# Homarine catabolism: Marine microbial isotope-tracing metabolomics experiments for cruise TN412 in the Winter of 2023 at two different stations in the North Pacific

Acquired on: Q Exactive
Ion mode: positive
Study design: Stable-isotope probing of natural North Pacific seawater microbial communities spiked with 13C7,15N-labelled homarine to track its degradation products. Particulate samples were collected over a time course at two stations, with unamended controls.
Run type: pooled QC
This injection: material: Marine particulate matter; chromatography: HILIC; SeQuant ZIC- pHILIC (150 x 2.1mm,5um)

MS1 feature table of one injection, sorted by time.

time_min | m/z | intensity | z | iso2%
0.81 | 429.279 | 4.9e4 | - | -
0.81 | 82.053 | 3.5e4 | - | -
0.82 | 384.403 | 4.6e4 | - | -
0.82 | 153.139 | 3.8e4 | - | -
0.82 | 158.165 | 3.7e4 | - | -
0.82 | 258.054 | 2.7e4 | - | -
0.84 | 112.200 | 4.1e4 | - | -
0.84 | 402.016 | 3.5e4 | - | -
0.84 | 101.060 | 2.6e4 | - | -
0.86 | 97.040 | 4.0e4 | - | -
0.86 | 118.123 | 3.8e4 | - | -
0.86 | 842.803 | 3.7e4 | - | -
0.87 | 674.840 | 3.2e4 | - | -
0.87 | 708.512 | 3.0e4 | - | -
0.87 | 217.107 | 2.7e4 | - | -
0.90 | 112.421 | 6.0e4 | - | -
0.90 | 213.094 | 3.0e4 | - | -
0.92 | 228.232 | 2.7e4 | - | -
0.92 | 216.096 | 2.6e4 | - | -
0.93 | 429.279 | 4.3e4 | - | -
0.93 | 199.181 | 3.4e4 | - | -
0.93 | 117.102 | 3.3e4 | - | -
0.93 | 73.085 | 2.8e4 | - | -
0.95 | 122.097 | 4.0e4 | - | -
0.95 | 115.095 | 3.7e4 | - | -
0.97 | 279.159 | 2.6e4 | - | -
0.98 | 341.886 | 3.2e4 | - | -
0.98 | 69.045 | 3.0e4 | - | -
0.98 | 384.978 | 3.0e4 | - | -
1.00 | 128.144 | 2.6e4 | - | -
1.01 | 84.081 | 3.2e4 | - | -
1.04 | 474.201 | 3.1e4 | - | -
1.04 | 118.123 | 2.9e4 | - | -
1.06 | 68.050 | 3.4e4 | - | -
1.07 | 89.080 | 3.3e4 | - | -
1.09 | 217.107 | 2.9e4 | - | -
1.10 | 95.025 | 1.4e5 | - | -
1.10 | 266.007 | 2.7e4 | - | -
1.12 | 313.143 | 3.2e4 | - | -
1.12 | 402.016 | 3.2e4 | - | -
